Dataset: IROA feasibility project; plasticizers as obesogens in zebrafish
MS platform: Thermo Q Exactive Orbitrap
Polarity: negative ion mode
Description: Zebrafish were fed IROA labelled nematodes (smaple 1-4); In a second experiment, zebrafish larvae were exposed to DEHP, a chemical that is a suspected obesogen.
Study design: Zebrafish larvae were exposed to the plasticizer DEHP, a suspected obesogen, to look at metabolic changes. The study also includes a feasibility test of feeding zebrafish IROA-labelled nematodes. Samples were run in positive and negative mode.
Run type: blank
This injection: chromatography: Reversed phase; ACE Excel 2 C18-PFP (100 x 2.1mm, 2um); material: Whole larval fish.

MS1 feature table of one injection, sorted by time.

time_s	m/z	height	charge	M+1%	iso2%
459	412.203	3.1e4	-	-	-
459	76.030	3.1e4	-	-	-
459	152.100	3.1e4	-	-	-
459	288.120	2.9e4	-	-	-
459	249.093	2.7e4	-	-	-
459	257.104	2.4e4	-	-	-
459	184.072	2.1e4	-	-	-
459	518.213	2.0e4	-	-	-
459	148.954	1.9e4	-	-	-
459	339.166	1.8e4	-	-	-
460	215.116	1.9e5	-	-	-
460	513.198	1.4e5	-	-	-
460	124.077	1.4e5	-	-	-
460	442.207	1.2e5	-	-	-
460	505.181	1.2e5	1	24	-
460	212.112	1.0e5	-	-	-
460	252.106	9.2e4	1	26	-
460	134.036	7.3e4	-	-	-
460	674.298	7.2e4	-	-	-
460	126.031	6.2e4	-	-	-
460	163.063	6.2e4	-	-	-
460	266.057	5.3e4	-	-	-
460	150.031	4.8e4	-	-	-
460	430.244	4.2e4	1	37	-
460	217.072	4.0e4	-	-	-
460	343.074	3.7e4	-	-	-
460	169.126	3.5e4	-	-	-
460	121.052	3.4e4	-	-	-
460	244.074	3.1e4	-	-	-
460	427.239	3.1e4	-	-	-
460	157.051	3.0e4	-	-	-
460	271.141	2.7e4	-	-	-
460	133.052	2.7e4	-	-	-
460	123.056	2.6e4	-	-	-
460	161.046	2.3e4	-	-	-
460	467.201	2.1e4	-	-	-
460	131.998	2.0e4	-	-	-
460	187.036	1.9e4	-	-	-
460	352.032	1.9e4	-	-	-
460	192.041	1.8e4	-	-	-
460	105.046	1.8e4	-	-	-
460	241.072	1.7e4	-	-	-
460	144.041	1.7e4	-	-	-
460	459.259	1.1e5	-	-	-
460	252.093	8.3e4	-	-	-
460	680.317	7.3e4	1	34	65
460	95.025	6.6e4	-	-	-
460	312.096	6.3e4	-	-	-
460	164.047	6.3e4	-	-	-
460	688.339	5.2e4	-	-	-
460	175.062	3.7e4	-	-	-
460	119.025	3.7e4	-	-	-
460	212.104	3.7e4	-	-	-
460	131.036	3.7e4	-	-	-
460	418.209	3.6e4	-	-	-
460	146.036	3.1e4	-	-	-
460	193.073	3.0e4	-	-	-
460	149.047	3.0e4	-	-	-
460	150.067	3.0e4	-	-	-
460	116.025	2.9e4	-	-	-
460	503.176	2.4e4	-	-	-
460	199.007	2.2e4	-	-	-
460	458.253	2.1e4	-	-	-
460	82.954	1.9e4	-	-	-
460	199.062	1.9e4	-	-	-
460	449.219	1.7e4	-	-	-
460	112.999	8.6e4	-	-	-
460	124.051	7.6e4	-	-	-
460	280.107	7.6e4	-	-	-
460	107.036	5.4e4	-	-	-
460	96.009	5.2e4	-	-	-
460	481.239	4.8e4	-	-	-
460	236.102	4.5e4	-	-	-
460	310.107	4.1e4	-	-	-
460	473.221	4.1e4	-	-	-
460	135.031	2.6e4	-	-	-
460	509.186	2.5e4	-	-	-
460	290.136	2.2e4	-	-	-
460	244.130	2.0e4	-	-	-
460	133.041	1.9e4	-	-	-
460	115.004	1.7e4	-	-	-
460	519.216	9.1e4	-	-	-
460	92.007	8.0e4	-	-	-
460	148.051	6.8e4	-	-	-
460	312.116	5.3e4	-	-	-
460	302.089	3.9e4	-	-	-
460	194.056	3.6e4	-	-	-
460	189.077	3.3e4	-	-	-
460	229.071	2.6e4	-	-	-
460	340.066	2.4e4	-	-	-
460	298.079	2.0e4	-	-	-
460	573.168	1.9e4	-	-	-
460	328.100	1.8e4	-	-	-
460	350.093	1.4e5	-	-	-
460	299.097	7.3e4	-	-	-
460	97.004	6.1e4	-	-	-
460	581.184	1.7e4	-	-	-
461	412.064	6.2e4	-	-	-
461	360.049	3.1e4	-	-	-
461	334.047	3.0e4	-	-	-
461	87.008	5.3e4	-	-	-
461	202.992	3.2e4	-	-	-
461	153.076	2.0e4	-	-	-
461	245.103	1.3e5	1	11	-
461	313.092	2.0e4	-	-	-
461	418.082	1.8e4	-	-	-
461	275.150	1.8e4	-	-	-
462	112.989	6.2e4	-	-	-
462	197.963	2.9e4	-	-	-
462	171.067	3.4e4	-	-	-
462	146.961	1.7e5	-	-	-
462	215.057	2.8e4	-	-	-
463	127.040	4.6e4	-	-	-
463	270.145	7.5e4	-	-	-
463	262.128	5.4e4	1	14	-
463	328.161	3.7e4	-	-	-
463	320.144	1.8e4	-	-	-
464	231.932	2.2e4	-	-	-
464	290.134	1.7e5	1	19	-
464	226.119	1.2e5	-	-	-
464	218.101	6.1e4	1	15	-
464	366.138	5.7e4	-	-	-
464	297.149	2.9e4	-	-	-
464	358.123	2.6e4	-	-	-
464	334.129	1.9e4	-	-	-
464	218.946	7.6e4	-	-	-
464	201.077	6.9e4	1	12	-
466	225.007	3.7e4	-	-	-
466	240.928	3.5e4	-	-	-
466	247.082	1.7e4	-	-	-
466	180.923	1.8e4	-	-	-
467	99.019	6.2e4	-	-	-
467	112.979	1.7e4	-	-	-
468	131.071	4.8e4	-	-	-
469	90.009	1.7e4	-	-	-
469	225.116	1.1e5	-	-	-
469	316.100	6.2e4	1	23	-
469	302.135	3.8e4	-	-	-
469	386.089	3.6e4	-	-	-
469	294.104	3.4e4	-	-	-
469	217.095	1.9e4	-	-	-
470	324.117	1.4e5	1	4	-
470	292.106	4.0e4	-	-	-
470	256.130	2.5e4	-	-	-
470	392.105	2.4e4	-	-	-
470	107.044	1.9e4	-	-	-
470	286.087	1.7e4	-	-	-
470	203.056	3.2e4	-	-	-
470	170.943	2.6e4	-	-	-
471	201.077	7.0e4	1	10	-
471	143.071	2.6e4	-	-	-
471	203.092	3.7e4	-	-	-
472	181.048	5.4e4	-	-	-
472	136.932	1.8e4	-	-	-
472	227.093	2.6e4	-	-	-
472	226.928	2.2e4	-	-	-
473	102.949	1.9e4	-	-	-
474	92.025	5.8e4	-	-	-
474	162.839	4.1e4	-	-	-
474	178.978	2.7e4	-	-	-
474	214.102	1.9e4	-	-	-
474	125.061	5.8e4	-	-	-
474	169.051	5.7e4	-	-	-
474	160.842	4.2e4	-	-	-
474	170.871	1.9e4	-	-	-
474	230.956	1.8e4	-	-	-
476	137.024	9.6e4	-	-	-
476	90.992	2.7e4	-	-	-
476	92.025	5.4e4	-	-	-
477	252.107	1.7e5	1	20	-
477	97.040	4.2e4	-	-	-
477	328.112	3.9e4	-	-	-
477	259.121	3.5e4	-	-	-
477	188.994	2.6e4	-	-	-
477	320.095	1.7e4	-	-	-
477	127.077	8.8e4	-	-	-
477	171.067	5.6e4	1	13	-
477	214.119	2.8e4	-	-	-
477	290.135	2.6e4	-	-	-
477	239.054	2.4e4	-	-	-
478	304.914	7.8e4	-	-	-
478	258.915	1.8e4	-	-	-
478	143.064	1.7e4	-	-	-
478	226.966	1.8e4	-	-	-
478	130.965	1.7e4	-	-	-
478	136.040	1.8e4	-	-	-
479	72.992	5.9e4	-	-	-
479	92.025	5.2e4	-	-	-
479	99.019	4.6e4	-	-	-
479	258.110	1.9e4	-	-	-
479	359.098	1.9e4	-	-	-
479	213.077	2.1e4	-	-	-
480	166.924	6.1e4	-	-	-
480	215.057	3.1e4	-	-	-
480	262.093	2.0e4	-	-	-
480	179.111	2.5e4	-	-	-
481	185.027	7.4e4	1	9	-
481	246.096	3.2e4	-	-	-
481	242.114	1.7e4	-	-	-
481	254.114	7.0e4	-	-	-
481	378.919	3.5e4	-	-	-
482	215.092	6.4e4	1	11	-
482	185.082	3.6e4	-	-	-
482	289.129	2.9e4	-	-	-
482	248.960	8.5e4	-	-	-
482	233.006	2.7e4	-	-	-
482	180.900	1.9e4	-	-	-
483	310.930	6.7e4	1	8	-
483	232.915	3.2e4	-	-	-
483	92.025	5.2e4	-	-	-
483	227.132	1.9e4	-	-	-
483	169.087	1.9e4	-	-	-
483	91.030	1.8e4	-	-	-
484	372.902	2.2e4	-	-	-
484	90.998	2.0e4	-	-	-
484	168.145	2.4e4	-	-	-
484	112.979	1.9e4	-	-	-
484	317.161	2.1e4	-	-	-
484	139.076	2.2e4	-	-	-
485	98.024	4.9e4	-	-	-
485	92.025	5.2e4	-	-	-
485	316.946	3.2e4	-	-	-
485	238.931	2.2e4	-	-	-
486	331.139	2.5e4	-	-	-
486	164.102	5.9e4	-	-	-
486	280.967	3.4e4	-	-	-
486	95.025	3.5e4	-	-	-
486	129.976	5.2e4	-	-	-
486	348.953	2.1e4	-	-	-
486	154.974	1.8e4	-	-	-
487	92.025	5.7e4	-	-	-
487	127.076	1.3e5	1	7	-
487	171.067	1.1e5	-	-	-
487	402.082	1.8e4	-	-	-
487	332.096	8.3e4	1	21	-
487	87.008	4.7e4	-	-	-
487	330.082	3.5e4	-	-	-
487	305.161	2.3e4	-	-	-
487	269.103	2.1e4	-	-	-
487	287.114	2.0e4	-	-	-
487	283.077	1.8e4	-	-	-
487	121.030	1.9e5	-	-	-
487	271.122	1.8e5	-	-	-
487	340.114	1.8e5	-	-	-
487	491.235	1.4e5	1	23	-
487	181.126	1.2e5	-	-	-
487	348.058	1.2e5	1	23	-
487	179.111	6.6e4	-	-	-
487	308.102	6.4e4	-	-	-
487	256.074	4.9e4	-	-	-
487	254.114	4.8e4	-	-	-
487	174.111	4.5e4	-	-	-
487	239.055	4.2e4	-	-	-
487	483.214	3.2e4	1	46	-
487	521.232	3.2e4	-	-	-
487	285.084	2.8e4	-	-	-
487	300.083	2.8e4	1	28	-
487	338.096	2.8e4	-	-	-
487	278.057	2.7e4	-	-	-
487	246.096	2.6e4	-	-	-
487	318.130	2.4e4	-	-	-
487	152.100	2.3e4	-	-	-
487	157.051	2.3e4	-	-	-
487	242.114	2.1e4	-	-	-
487	490.231	2.0e4	-	-	-
487	314.089	1.9e4	-	-	-
487	310.097	1.9e4	-	-	-
488	437.210	1.9e5	1	37	11
488	254.079	1.7e5	-	-	-
488	499.253	1.6e5	-	-	-
488	475.229	1.4e5	-	-	-
488	452.244	1.4e5	-	-	-
488	467.210	1.1e5	1	24	-
488	444.225	9.5e4	-	-	-
488	124.077	8.3e4	-	-	-
488	203.092	7.1e4	-	-	-
488	537.198	7.0e4	-	-	-
488	529.182	5.8e4	1	26	-
488	227.115	5.3e4	-	-	-
488	535.196	4.1e4	1	50	-
488	513.215	3.4e4	-	-	-
488	459.193	3.1e4	1	37	-
488	498.249	2.8e4	-	-	-
488	226.473	2.8e4	-	-	-
488	187.061	2.8e4	-	-	-
488	216.087	2.5e4	-	-	-
488	466.206	2.5e4	-	-	-
488	225.761	2.4e4	-	-	-
488	172.096	2.4e4	-	-	-
488	718.317	2.3e4	-	-	-
488	132.995	2.0e4	-	-	-
488	293.103	1.6e5	-	-	-
488	276.060	8.0e4	-	-	-
488	354.076	6.4e4	-	-	-
488	224.112	6.3e4	-	-	-
488	543.215	4.1e4	-	-	-
488	116.050	3.9e4	-	-	-
488	261.092	3.3e4	-	-	-
488	474.223	3.2e4	-	-	-
488	322.107	3.1e4	-	-	-
488	355.075	3.1e4	-	-	-
488	346.047	2.1e4	-	-	-
488	303.145	2.0e4	-	-	-
488	346.077	2.0e4	-	-	-
488	319.139	1.9e4	-	-	-
488	82.971	1.8e4	-	-	-
488	284.079	1.9e5	-	-	-
488	311.096	5.3e4	-	-	-
488	227.092	3.0e4	-	-	-
488	303.079	2.0e4	-	-	-
488	605.185	1.8e4	-	-	-
488	229.071	1.8e4	-	-	-
488	98.070	1.7e4	-	-	-
488	362.095	1.6e5	1	5	-
488	255.087	1.2e5	1	13	-
488	424.066	5.7e4	-	-	-
488	169.051	3.2e4	-	-	-
488	372.051	2.9e4	-	-	-
488	257.103	2.7e4	-	-	-
488	416.047	2.5e4	-	-	-
488	352.065	2.4e4	-	-	-
489	119.947	4.5e4	-	-	-
489	430.081	2.0e4	-	-	-
489	283.080	3.1e4	-	-	-
489	185.027	2.5e4	-	-	-
489	146.966	2.2e4	-	-	-
489	197.963	3.3e4	-	-	-
489	177.095	3.0e4	-	-	-
489	129.976	5.8e4	-	-	-
490	213.963	7.7e4	1	11	10
490	112.989	5.7e4	-	-	-
490	112.979	2.0e4	-	-	-
491	102.956	1.8e5	-	-	-
491	172.941	2.9e4	-	-	-
491	331.139	2.4e4	1	26	-
491	213.077	2.1e4	-	-	-
492	146.939	1.2e5	-	-	-
492	233.006	4.1e4	-	-	-
492	91.030	1.7e4	-	-	-
492	185.082	4.5e4	-	-	-
492	279.100	2.0e4	-	-	-
493	302.135	1.7e5	-	-	-
493	264.107	1.5e5	1	17	-
493	294.118	7.5e4	1	20	-
493	289.129	4.4e4	1	17	-
493	271.120	3.2e4	-	-	-
493	340.113	3.0e4	-	-	-
493	301.131	1.8e4	-	-	-
493	215.092	1.2e5	1	10	-
493	273.098	3.4e4	-	-	-
493	370.124	2.9e4	-	-	-
493	191.988	1.7e4	-	-	-
494	168.145	4.3e4	-	-	-
494	90.998	1.8e4	-	-	-
495	254.101	1.8e4	-	-	-
495	145.087	6.5e4	1	5	-
496	92.025	4.9e4	-	-	-
496	372.902	2.5e4	-	-	-
496	190.928	1.4e5	-	-	-
496	164.102	1.3e5	-	-	-
496	229.107	5.7e4	1	12	-
496	240.136	3.9e4	-	-	-
496	232.117	2.1e4	-	-	-
496	180.973	1.8e5	-	-	-
496	241.108	1.9e4	-	-	-
496	155.071	1.8e4	-	-	-
497	92.025	5.0e4	-	-	-
497	231.932	2.0e4	-	-	-
498	243.124	2.7e4	-	-	-
498	255.087	5.9e4	1	12	-
498	92.025	5.2e4	-	-	-
498	232.915	3.5e4	-	-	-
498	287.114	2.1e4	-	-	-
498	102.949	1.9e4	-	-	-
499	375.166	1.7e4	-	-	-
499	304.914	7.6e4	-	-	-
499	257.104	5.0e4	1	12	-
499	92.025	4.6e4	-	-	-
499	293.079	2.2e4	-	-	-
500	331.139	3.2e4	1	17	-
500	321.110	1.8e4	-	-	-
500	306.920	1.8e4	-	-	-
500	258.916	1.7e4	-	-	-
500	227.092	1.7e4	-	-	-
500	112.989	6.1e4	-	-	-
501	247.119	7.1e4	1	13	-
501	240.928	2.5e4	-	-	-
501	310.930	7.4e4	-	-	-
502	378.919	4.0e4	-	-	-
502	170.944	2.7e4	-	-	-
502	180.900	1.9e4	-	-	-
502	178.949	6.7e4	-	-	-
502	159.066	3.8e4	-	-	-
502	229.107	1.9e4	-	-	-
503	92.025	4.5e4	-	-	-
503	127.077	1.8e4	-	-	-
503	231.087	1.8e4	-	-	-
503	189.077	1.8e4	-	-	-
504	203.092	1.8e4	-	-	-
504	217.072	1.8e4	-	-	-
